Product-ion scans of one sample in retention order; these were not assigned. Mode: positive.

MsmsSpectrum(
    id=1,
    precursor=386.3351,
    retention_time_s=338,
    mz_array=[105.041,106.046,122.070,386.334],
    intensity_array=[999,79,215,277]
)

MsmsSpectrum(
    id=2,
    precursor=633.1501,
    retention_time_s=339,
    mz_array=[223.048,224.048,225.043,284.996,286.995,299.051,301.050,355.061,356.062,357.059,358.061,361.019,373.093,633.150],
    intensity_array=[85,35,45,50,65,60,61,79,86,217,54,43,35,999]
)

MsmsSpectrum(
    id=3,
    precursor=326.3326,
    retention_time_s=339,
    mz_array=[88.045,102.062,158.132,256.250,257.253,326.332],
    intensity_array=[37,28,23,465,83,999]
)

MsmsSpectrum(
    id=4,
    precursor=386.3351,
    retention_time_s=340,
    mz_array=[105.042,106.045,122.071,148.053,386.335],
    intensity_array=[999,86,207,80,305]
)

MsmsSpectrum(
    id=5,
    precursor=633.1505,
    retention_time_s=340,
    mz_array=[223.047,224.047,225.045,284.997,286.995,299.052,300.052,301.048,355.062,356.062,357.061,358.061,361.018,633.150],
    intensity_array=[79,39,53,61,55,53,42,64,82,86,182,56,50,999]
)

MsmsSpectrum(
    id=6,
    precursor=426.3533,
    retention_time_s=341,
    mz_array=[162.091,366.329,367.332,394.325,395.328,426.352],
    intensity_array=[94,999,280,352,96,41]
)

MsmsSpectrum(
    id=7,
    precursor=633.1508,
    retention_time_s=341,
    mz_array=[223.048,224.048,225.043,284.997,286.995,299.052,300.052,301.048,355.062,356.062,357.060,358.059,361.018,633.150],
    intensity_array=[85,42,44,55,50,46,42,65,92,76,170,42,46,999]
)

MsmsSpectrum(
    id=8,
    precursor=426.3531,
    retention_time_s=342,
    mz_array=[102.063,162.091,366.329,367.333,394.325,395.329],
    intensity_array=[42,91,999,268,364,107]
)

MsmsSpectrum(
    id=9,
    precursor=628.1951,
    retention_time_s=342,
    mz_array=[223.048,225.027,266.986,281.039,284.998,285.999,299.051,300.051,341.008,355.062,356.062,357.060,359.021,371.093],
    intensity_array=[504,260,115,120,353,83,462,113,87,999,366,182,225,181]
)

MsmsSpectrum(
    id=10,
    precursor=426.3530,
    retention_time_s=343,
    mz_array=[162.091,366.329,367.333,394.326,395.329],
    intensity_array=[87,999,273,372,100]
)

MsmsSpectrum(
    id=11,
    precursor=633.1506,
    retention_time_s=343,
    mz_array=[223.048,225.038,284.997,286.998,299.051,300.052,301.048,355.061,356.063,357.059,358.059,361.020,373.091,633.150],
    intensity_array=[90,36,46,51,54,37,51,91,82,158,41,32,37,999]
)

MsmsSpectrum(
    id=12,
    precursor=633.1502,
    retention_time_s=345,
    mz_array=[223.047,225.044,284.998,286.995,299.052,300.050,301.050,355.061,356.063,357.060,358.060,361.019,373.091,633.150],
    intensity_array=[83,59,49,54,56,43,54,96,92,202,42,41,35,999]
)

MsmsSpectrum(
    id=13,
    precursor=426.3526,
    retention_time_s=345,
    mz_array=[102.062,162.091,366.329,367.333,394.325,395.328],
    intensity_array=[45,79,999,281,388,109]
)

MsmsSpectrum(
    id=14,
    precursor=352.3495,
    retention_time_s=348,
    mz_array=[71.052,88.082,95.056,97.034,114.064,133.077,156.116,170.134,171.137,184.151,198.169,212.184,282.268,352.348],
    intensity_array=[50,91,99,67,53,49,133,99,55,110,82,73,78,999]
)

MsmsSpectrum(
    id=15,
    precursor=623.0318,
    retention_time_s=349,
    mz_array=[289.932,331.944,351.952,393.964,413.971,415.966,455.983,457.978,475.990,477.986,540.004,541.007,558.015,623.032],
    intensity_array=[55,94,55,173,107,103,151,51,168,320,863,104,270,999]
)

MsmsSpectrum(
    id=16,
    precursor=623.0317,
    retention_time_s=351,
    mz_array=[289.932,331.944,351.951,393.964,413.972,415.967,455.983,457.977,475.990,477.986,540.004,541.007,558.015,623.032],
    intensity_array=[48,86,58,161,106,108,168,45,173,298,822,84,262,999]
)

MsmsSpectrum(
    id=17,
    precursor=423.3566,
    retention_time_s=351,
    mz_array=[95.056,107.058,109.073,119.058,121.075,123.091,133.077,135.092,147.094,161.110,201.146,327.258,390.276,423.357],
    intensity_array=[297,298,393,240,417,270,437,244,298,327,247,325,999,296]
)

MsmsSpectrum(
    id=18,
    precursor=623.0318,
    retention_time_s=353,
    mz_array=[289.932,331.944,351.952,393.964,413.970,415.967,455.983,457.979,475.990,477.985,540.004,541.007,558.015,623.031],
    intensity_array=[56,84,64,150,91,108,158,48,184,334,852,95,258,999]
)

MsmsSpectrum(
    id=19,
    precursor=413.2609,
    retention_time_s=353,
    mz_array=[105.042,119.059,133.079,135.090,159.095,170.983,175.091,188.997,193.102,271.190,301.129,302.132,411.337,413.259],
    intensity_array=[121,80,87,80,155,74,72,199,115,88,624,84,418,999]
)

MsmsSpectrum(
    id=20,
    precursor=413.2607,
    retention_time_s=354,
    mz_array=[95.055,105.042,119.059,159.095,170.984,173.111,188.997,193.102,213.147,301.130,302.133,395.355,411.336,413.261],
    intensity_array=[36,55,38,58,80,43,221,41,45,609,71,37,161,999]
)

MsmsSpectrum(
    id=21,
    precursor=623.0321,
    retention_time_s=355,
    mz_array=[289.931,331.945,351.952,393.964,413.972,415.967,455.983,457.980,475.991,477.986,540.004,541.006,558.016,623.032],
    intensity_array=[55,105,74,200,122,113,181,60,177,358,883,98,288,999]
)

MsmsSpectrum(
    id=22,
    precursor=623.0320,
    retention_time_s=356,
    mz_array=[289.932,331.946,351.952,393.964,413.971,415.966,455.983,457.979,475.990,477.987,540.005,541.006,558.015,623.031],
    intensity_array=[58,87,66,165,104,96,156,48,168,313,837,97,265,999]
)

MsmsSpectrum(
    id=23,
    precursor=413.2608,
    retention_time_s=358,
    mz_array=[95.055,105.041,107.058,109.073,119.058,145.077,159.096,170.985,188.997,301.130,302.134,413.260],
    intensity_array=[33,85,21,29,24,37,37,72,236,490,85,999]
)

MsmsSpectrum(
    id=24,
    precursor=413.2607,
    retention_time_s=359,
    mz_array=[95.054,105.042,109.074,121.075,133.078,145.079,157.081,159.094,170.984,171.096,188.997,301.130,302.136,413.261],
    intensity_array=[50,118,78,38,89,50,43,73,84,44,250,595,86,999]
)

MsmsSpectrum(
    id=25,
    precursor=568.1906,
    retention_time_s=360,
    mz_array=[149.022,167.034,223.048,225.027,237.064,238.065,281.039,284.997,299.051,300.052,301.048,355.061,356.062,357.060],
    intensity_array=[124,141,375,271,999,210,255,300,792,238,130,617,190,117]
)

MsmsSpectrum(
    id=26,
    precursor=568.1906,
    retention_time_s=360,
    mz_array=[149.022,167.035,223.047,225.028,237.064,238.065,281.039,284.998,299.051,300.051,301.048,355.062,356.062,357.060],
    intensity_array=[142,118,390,250,999,229,287,319,824,228,133,540,195,114]
)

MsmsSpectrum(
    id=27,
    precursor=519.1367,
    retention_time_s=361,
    mz_array=[147.043,149.022,167.034,225.028,239.080,281.039,283.021,299.051,300.052,301.048,344.968,345.967,359.021,517.395],
    intensity_array=[132,329,335,160,119,366,106,999,309,150,266,111,108,122]
)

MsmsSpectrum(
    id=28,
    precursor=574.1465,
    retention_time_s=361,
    mz_array=[95.056,109.073,237.065,239.065,300.055,301.051,302.051,358.060,503.242,549.284,550.290,571.418,572.418,574.146],
    intensity_array=[61,76,67,87,55,80,65,62,186,345,70,193,83,999]
)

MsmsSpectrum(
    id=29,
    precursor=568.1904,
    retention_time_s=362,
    mz_array=[167.035,223.047,225.027,237.064,238.065,281.039,284.998,299.051,300.051,301.049,355.061,356.062,357.061,359.020],
    intensity_array=[145,380,271,999,249,211,296,766,214,127,539,186,132,136]
)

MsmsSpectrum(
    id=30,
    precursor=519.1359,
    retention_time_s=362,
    mz_array=[147.042,149.022,167.035,225.027,239.080,281.039,282.040,283.022,299.051,300.050,301.048,344.969,359.021,517.395],
    intensity_array=[139,353,361,129,103,341,94,126,999,280,165,252,109,118]
)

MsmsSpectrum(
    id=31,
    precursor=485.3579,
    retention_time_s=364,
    mz_array=[105.042,109.072,208.041,231.122,364.313,374.224,377.183,400.294,423.319,428.315,482.362,483.266,483.362,485.356],
    intensity_array=[12,10,14,12,36,12,11,9,13,14,10,10,136,999]
)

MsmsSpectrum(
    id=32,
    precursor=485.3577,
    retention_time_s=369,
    mz_array=[105.042,109.074,147.096,159.093,201.035,202.037,208.040,321.117,364.314,423.317,424.319,455.330,483.361,485.357],
    intensity_array=[16,17,14,13,50,14,17,22,16,36,12,15,169,999]
)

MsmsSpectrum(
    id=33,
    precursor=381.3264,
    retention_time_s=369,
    mz_array=[95.058,97.036,109.074,119.058,131.060,134.079,145.078,157.081,171.098,193.062,195.095,197.114,379.292,381.326],
    intensity_array=[23,29,51,27,28,20,31,25,21,28,21,33,119,999]
)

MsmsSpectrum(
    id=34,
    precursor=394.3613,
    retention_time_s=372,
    mz_array=[84.013,126.066,127.070,169.090,310.300,311.305,394.361],
    intensity_array=[10,155,12,6,64,17,999]
)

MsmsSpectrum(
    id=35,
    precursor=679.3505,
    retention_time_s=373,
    mz_array=[451.298,531.238,563.300,573.285,574.289,575.297,593.311,607.290,649.304,661.339,662.342,676.513,677.517,679.349],
    intensity_array=[188,170,228,999,378,211,387,295,223,680,308,693,353,404]
)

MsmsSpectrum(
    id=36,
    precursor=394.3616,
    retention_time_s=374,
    mz_array=[95.055,123.090,126.065,127.069,149.000,169.088,195.099,292.288,310.299,311.303,394.361],
    intensity_array=[7,6,152,16,15,7,8,7,64,9,999]
)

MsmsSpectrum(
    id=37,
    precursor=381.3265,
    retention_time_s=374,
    mz_array=[109.073,133.078,170.087,197.115,209.062,209.114,214.115,253.142,267.161,268.168,269.171,379.296,379.363,381.327],
    intensity_array=[60,26,27,33,27,30,29,60,29,280,75,124,46,999]
)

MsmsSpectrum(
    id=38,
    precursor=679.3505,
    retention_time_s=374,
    mz_array=[531.238,551.264,563.300,573.285,574.288,575.298,593.312,594.315,601.282,607.291,649.302,661.339,662.342,679.349],
    intensity_array=[170,136,215,999,439,207,400,181,129,295,249,669,325,398]
)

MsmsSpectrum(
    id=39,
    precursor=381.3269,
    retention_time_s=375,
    mz_array=[69.035,109.073,183.097,197.116,209.113,224.140,253.146,254.148,267.162,268.169,269.173,378.367,379.293,381.327],
    intensity_array=[62,85,88,67,61,75,351,73,135,999,272,67,342,371]
)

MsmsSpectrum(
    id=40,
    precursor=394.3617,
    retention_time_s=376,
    mz_array=[84.014,95.055,126.066,127.068,149.000,183.099,310.300,311.303,394.361],
    intensity_array=[6,6,152,13,10,7,52,15,999]
)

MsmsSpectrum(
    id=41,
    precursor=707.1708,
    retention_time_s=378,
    mz_array=[223.047,225.044,284.998,286.997,299.052,301.048,355.062,356.061,357.061,358.059,359.022,361.018,431.083,707.170],
    intensity_array=[71,43,42,33,79,46,86,75,139,56,38,64,39,999]
)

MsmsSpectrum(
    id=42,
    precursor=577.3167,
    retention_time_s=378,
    mz_array=[435.249,507.273,534.260,535.269,536.272,537.275,577.316],
    intensity_array=[24,54,27,590,228,39,999]
)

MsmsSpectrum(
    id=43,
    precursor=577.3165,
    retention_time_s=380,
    mz_array=[435.249,507.273,508.277,535.268,536.272,537.275,549.321,577.316],
    intensity_array=[29,79,29,681,266,46,28,999]
)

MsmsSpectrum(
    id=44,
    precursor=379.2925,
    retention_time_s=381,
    mz_array=[95.055,173.075,183.098,197.113,224.140,253.145,267.160,268.169,269.174,379.291],
    intensity_array=[40,45,40,59,81,236,88,999,210,384]
)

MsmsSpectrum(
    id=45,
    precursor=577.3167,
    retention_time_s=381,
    mz_array=[435.250,507.273,508.276,535.269,536.272,537.275,577.317],
    intensity_array=[35,86,32,758,287,53,999]
)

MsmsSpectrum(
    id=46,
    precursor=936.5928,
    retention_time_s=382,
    mz_array=[164.086,165.089,264.109,265.112,500.334,501.337,528.330,529.332,655.432,656.436,657.439,782.533,783.537,784.539],
    intensity_array=[839,82,457,72,394,119,704,204,999,434,95,658,374,87]
)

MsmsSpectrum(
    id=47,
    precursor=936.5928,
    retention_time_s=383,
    mz_array=[164.086,165.089,264.110,265.115,500.334,501.337,528.330,529.333,655.432,656.436,657.440,782.534,783.537,784.541],
    intensity_array=[938,105,459,65,422,132,769,269,999,447,94,697,373,91]
)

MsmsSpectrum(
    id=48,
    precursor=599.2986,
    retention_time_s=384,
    mz_array=[109.072,121.075,133.077,147.093,159.096,165.106,470.368,513.258,539.235,557.251,558.253,559.257,597.427,599.299],
    intensity_array=[26,25,28,28,25,65,33,22,46,451,184,23,38,999]
)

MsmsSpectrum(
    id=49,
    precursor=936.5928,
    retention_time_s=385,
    mz_array=[164.086,165.089,264.110,265.113,500.335,501.338,528.330,529.333,655.433,656.436,657.440,782.534,783.537,784.543],
    intensity_array=[887,89,437,61,373,111,715,244,999,415,102,693,363,115]
)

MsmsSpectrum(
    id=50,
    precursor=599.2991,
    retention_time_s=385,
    mz_array=[123.091,145.078,147.093,149.111,151.089,165.106,175.126,470.373,471.374,557.249,558.253,559.254,597.424,599.299],
    intensity_array=[41,39,57,36,35,47,42,36,43,416,164,34,38,999]
)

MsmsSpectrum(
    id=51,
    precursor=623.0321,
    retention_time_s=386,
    mz_array=[226.200,289.932,331.944,351.951,393.965,413.970,415.966,455.983,475.990,477.986,540.004,541.007,558.016,623.032],
    intensity_array=[206,77,109,80,237,124,127,188,209,390,932,104,304,999]
)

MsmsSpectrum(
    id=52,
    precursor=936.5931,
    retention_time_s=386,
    mz_array=[164.086,165.089,264.110,265.114,500.335,501.338,528.330,529.334,655.432,656.437,657.439,782.534,783.537,784.540],
    intensity_array=[952,109,486,77,381,118,723,236,999,436,86,660,370,89]
)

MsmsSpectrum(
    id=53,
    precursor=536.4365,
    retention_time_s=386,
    mz_array=[105.042,119.059,121.075,145.077,147.094,157.078,161.111,169.081,171.096,175.128,177.144,183.097,211.131,444.371],
    intensity_array=[518,819,787,649,676,909,549,527,888,574,536,513,520,999]
)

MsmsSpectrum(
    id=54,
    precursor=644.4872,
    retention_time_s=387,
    mz_array=[107.057,109.072,121.075,177.069,187.129,219.157,248.184,249.186,419.270,420.274,421.284,641.429,641.494,644.486],
    intensity_array=[19,17,20,24,17,16,360,63,180,59,15,15,17,999]
)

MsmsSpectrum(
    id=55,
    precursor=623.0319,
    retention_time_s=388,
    mz_array=[226.201,289.931,331.944,351.951,393.964,413.971,415.966,455.983,475.990,477.985,540.004,541.007,558.016,623.032],
    intensity_array=[141,51,102,65,169,107,114,160,160,295,803,87,244,999]
)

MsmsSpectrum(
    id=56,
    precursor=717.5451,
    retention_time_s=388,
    mz_array=[229.106,245.136,313.203,314.209,329.198,381.269,382.273,449.335,549.388,617.457,685.520,699.530,715.523,717.543],
    intensity_array=[287,362,964,245,267,836,260,304,225,217,359,469,337,999]
)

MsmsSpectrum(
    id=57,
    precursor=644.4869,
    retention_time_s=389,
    mz_array=[161.111,223.045,237.064,248.185,249.188,284.998,299.050,355.062,356.065,357.058,359.022,419.271,420.278,644.485],
    intensity_array=[51,56,225,331,57,98,97,257,78,64,77,230,59,999]
)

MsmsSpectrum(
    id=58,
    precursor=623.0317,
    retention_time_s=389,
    mz_array=[226.201,289.932,331.944,351.952,393.963,413.971,415.966,455.983,475.991,477.985,540.004,541.006,558.015,623.032],
    intensity_array=[76,63,109,73,201,132,112,182,190,332,887,103,271,999]
)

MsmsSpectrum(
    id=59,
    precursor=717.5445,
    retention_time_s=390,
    mz_array=[245.137,261.132,313.204,327.221,381.271,382.274,549.392,617.451,685.518,699.537,700.535,715.483,715.524,717.542],
    intensity_array=[769,251,999,235,688,254,265,223,472,552,320,334,301,938]
)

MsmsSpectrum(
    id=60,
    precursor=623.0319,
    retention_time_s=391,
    mz_array=[289.932,331.945,351.952,393.964,413.971,415.967,455.983,457.979,475.990,477.985,540.004,541.006,558.015,623.032],
    intensity_array=[61,103,77,188,120,118,177,50,180,334,877,105,276,999]
)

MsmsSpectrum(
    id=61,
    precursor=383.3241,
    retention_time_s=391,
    mz_array=[95.056,97.035,109.037,109.073,119.059,121.074,123.054,123.090,133.077,147.093,159.094,163.090,381.308,383.324],
    intensity_array=[122,669,999,138,95,110,167,118,100,95,111,104,277,292]
)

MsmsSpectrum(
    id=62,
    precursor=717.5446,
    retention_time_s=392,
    mz_array=[219.119,245.137,246.140,313.204,381.270,449.336,450.339,517.398,549.388,685.522,699.532,700.529,715.499,717.542],
    intensity_array=[176,999,182,486,225,242,194,286,211,223,450,217,355,780]
)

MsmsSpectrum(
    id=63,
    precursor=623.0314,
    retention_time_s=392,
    mz_array=[289.931,331.944,351.952,393.964,413.971,415.966,455.984,457.979,475.990,477.986,540.004,541.006,558.016,623.032],
    intensity_array=[60,107,79,205,136,128,195,60,216,357,914,114,302,999]
)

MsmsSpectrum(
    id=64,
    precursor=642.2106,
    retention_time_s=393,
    mz_array=[223.047,225.027,237.064,238.065,281.039,284.998,299.051,300.052,355.062,356.062,357.060,359.020,371.093,429.083],
    intensity_array=[229,130,817,168,124,374,477,118,999,355,199,237,179,99]
)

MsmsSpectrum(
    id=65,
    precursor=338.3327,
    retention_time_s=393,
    mz_array=[83.054,95.056,97.072,100.047,121.075,128.083,135.092,139.088,149.109,167.973,168.976,169.967,256.249,338.330],
    intensity_array=[95,61,106,69,83,60,102,66,86,999,60,112,105,76]
)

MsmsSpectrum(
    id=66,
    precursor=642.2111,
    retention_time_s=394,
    mz_array=[223.048,225.026,237.064,238.065,266.985,281.038,284.998,299.050,300.051,355.061,356.062,357.059,359.020,371.092],
    intensity_array=[236,110,815,211,129,135,390,474,137,999,364,190,251,163]
)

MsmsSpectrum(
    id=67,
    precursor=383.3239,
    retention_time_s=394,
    mz_array=[81.038,97.035,109.037,123.055,145.078,171.096,173.076,183.098,197.114,214.118,241.144,268.169,381.308,383.323],
    intensity_array=[119,432,860,163,115,118,125,125,129,138,125,121,999,269]
)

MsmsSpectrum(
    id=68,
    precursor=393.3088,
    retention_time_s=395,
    mz_array=[134.072,149.001,157.080,183.097,197.114,209.115,224.141,241.144,253.144,254.150,267.161,268.169,269.173,393.309],
    intensity_array=[57,95,51,65,57,52,55,50,190,54,104,999,217,575]
)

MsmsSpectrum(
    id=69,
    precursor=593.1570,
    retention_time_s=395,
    mz_array=[73.014,167.034,221.068,225.027,239.080,266.986,281.040,284.998,299.050,300.053,355.061,356.061,357.060,418.988],
    intensity_array=[165,189,227,158,416,242,262,833,851,219,999,302,193,160]
)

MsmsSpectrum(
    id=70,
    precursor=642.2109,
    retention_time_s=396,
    mz_array=[223.047,225.026,237.064,238.065,281.039,284.998,299.051,300.051,355.062,356.063,357.060,359.021,371.093,390.255],
    intensity_array=[211,121,727,165,130,349,439,124,999,367,218,229,159,232]
)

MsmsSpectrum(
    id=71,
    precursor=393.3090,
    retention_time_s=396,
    mz_array=[109.073,134.072,149.001,183.098,197.116,209.117,241.143,253.144,267.161,268.169,269.173,322.244,323.251,393.309],
    intensity_array=[52,382,75,61,59,65,54,187,84,999,202,69,123,501]
)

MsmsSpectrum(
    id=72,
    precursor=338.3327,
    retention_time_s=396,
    mz_array=[167.973,168.976,169.970,336.173],
    intensity_array=[999,81,128,46]
)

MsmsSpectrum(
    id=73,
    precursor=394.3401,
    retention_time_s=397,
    mz_array=[134.072,135.076,253.144,268.169,269.174,322.244,323.250,324.254,394.340],
    intensity_array=[141,14,14,51,14,23,35,8,999]
)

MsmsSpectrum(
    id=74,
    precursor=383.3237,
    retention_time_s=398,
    mz_array=[69.036,97.035,109.037,111.089,123.054,157.079,171.096,173.075,183.096,197.113,214.118,241.145,381.308,383.322],
    intensity_array=[159,486,604,179,113,130,122,112,131,109,115,116,999,349]
)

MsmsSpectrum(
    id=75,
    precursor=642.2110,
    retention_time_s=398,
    mz_array=[225.027,237.063,238.064,266.986,281.039,284.998,299.051,355.060,356.061,357.059,359.021,371.092,390.255,391.259],
    intensity_array=[150,736,188,134,152,337,519,903,296,198,265,130,999,166]
)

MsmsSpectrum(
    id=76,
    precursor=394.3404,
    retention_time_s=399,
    mz_array=[134.072,135.075,268.169,322.244,323.251,324.255,394.340],
    intensity_array=[145,14,15,26,34,6,999]
)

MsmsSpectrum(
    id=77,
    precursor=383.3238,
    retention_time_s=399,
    mz_array=[69.036,97.035,109.037,111.089,123.054,157.080,171.097,173.076,183.097,185.112,197.115,271.193,381.308,383.323],
    intensity_array=[208,691,999,244,129,97,103,88,77,75,83,88,659,500]
)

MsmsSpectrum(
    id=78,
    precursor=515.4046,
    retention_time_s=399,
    mz_array=[193.101,194.104,237.094,512.398,513.410,515.409],
    intensity_array=[999,114,167,59,89,47]
)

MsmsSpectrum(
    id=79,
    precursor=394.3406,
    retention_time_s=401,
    mz_array=[134.072,135.076,268.169,322.243,323.250,324.254,394.340],
    intensity_array=[140,13,9,25,33,8,999]
)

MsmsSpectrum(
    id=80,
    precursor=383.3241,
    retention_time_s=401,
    mz_array=[69.036,95.057,97.035,109.037,110.041,111.089,123.054,171.095,183.097,214.115,268.168,271.193,381.309,383.323],
    intensity_array=[210,64,780,999,84,242,117,72,98,74,78,79,443,455]
)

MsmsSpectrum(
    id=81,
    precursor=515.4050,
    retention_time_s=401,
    mz_array=[193.101,194.105,237.094,513.411],
    intensity_array=[999,105,159,77]
)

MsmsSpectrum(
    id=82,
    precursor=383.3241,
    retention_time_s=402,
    mz_array=[69.036,81.037,95.056,97.035,98.039,109.037,110.041,111.089,121.075,123.054,253.180,271.193,381.308,383.324],
    intensity_array=[254,63,45,682,48,999,74,242,42,117,42,82,66,388]
)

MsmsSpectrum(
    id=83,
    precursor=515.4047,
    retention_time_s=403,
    mz_array=[193.101,194.105,237.095,513.409],
    intensity_array=[999,127,149,50]
)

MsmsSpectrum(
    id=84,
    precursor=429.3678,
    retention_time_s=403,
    mz_array=[137.072,149.073,163.090,165.070,166.074,175.092,177.071,191.088,205.105,219.121,233.137,429.367],
    intensity_array=[60,103,158,999,97,62,182,145,166,82,45,136]
)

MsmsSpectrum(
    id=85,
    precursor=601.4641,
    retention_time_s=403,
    mz_array=[177.068,178.073,193.101,194.103,223.114,295.177,296.178,311.210,337.225,338.229,367.235,455.329,456.332,497.377],
    intensity_array=[999,70,526,65,83,222,49,63,395,90,58,385,110,51]
)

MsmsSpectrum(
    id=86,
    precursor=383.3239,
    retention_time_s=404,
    mz_array=[69.036,81.038,95.055,97.035,98.039,109.037,109.074,110.040,111.089,123.054,145.078,159.097,271.192,383.324],
    intensity_array=[206,54,46,736,45,999,42,89,213,111,45,42,66,333]
)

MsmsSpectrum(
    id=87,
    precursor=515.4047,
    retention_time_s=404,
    mz_array=[193.101,194.105,237.095],
    intensity_array=[999,124,143]
)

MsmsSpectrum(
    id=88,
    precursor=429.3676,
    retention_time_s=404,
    mz_array=[137.072,149.073,163.090,165.070,166.073,175.091,177.071,187.092,191.088,205.105,219.122,233.137,429.366],
    intensity_array=[53,120,191,999,108,75,200,41,183,180,98,47,146]
)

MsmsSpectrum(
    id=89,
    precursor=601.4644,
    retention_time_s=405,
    mz_array=[177.068,178.070,193.102,194.102,207.082,223.114,295.177,311.208,337.226,338.232,367.241,455.328,456.334,497.380],
    intensity_array=[999,102,608,63,67,97,282,56,422,84,53,379,91,60]
)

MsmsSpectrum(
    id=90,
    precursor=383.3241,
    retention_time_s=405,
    mz_array=[69.036,81.037,95.056,97.035,98.039,107.057,109.037,110.041,111.089,123.054,133.076,159.094,271.191,383.323],
    intensity_array=[276,72,49,726,55,49,999,86,261,103,51,50,56,400]
)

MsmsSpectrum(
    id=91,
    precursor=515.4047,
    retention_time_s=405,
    mz_array=[193.101,194.105,237.095,513.409],
    intensity_array=[999,124,150,44]
)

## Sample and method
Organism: Moorena bouillonii
MS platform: impact HD
Extract: dichloromethane-methanol (2:1)
Material: cyanobacterial biomass
Latitude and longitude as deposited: 15.16 N, 145.70 E
Shrimp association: shrimp
Setting: Saipan
Data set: Moorena bouillonii extracts
Tags: Cyanobacterium, Moorena bouillonii
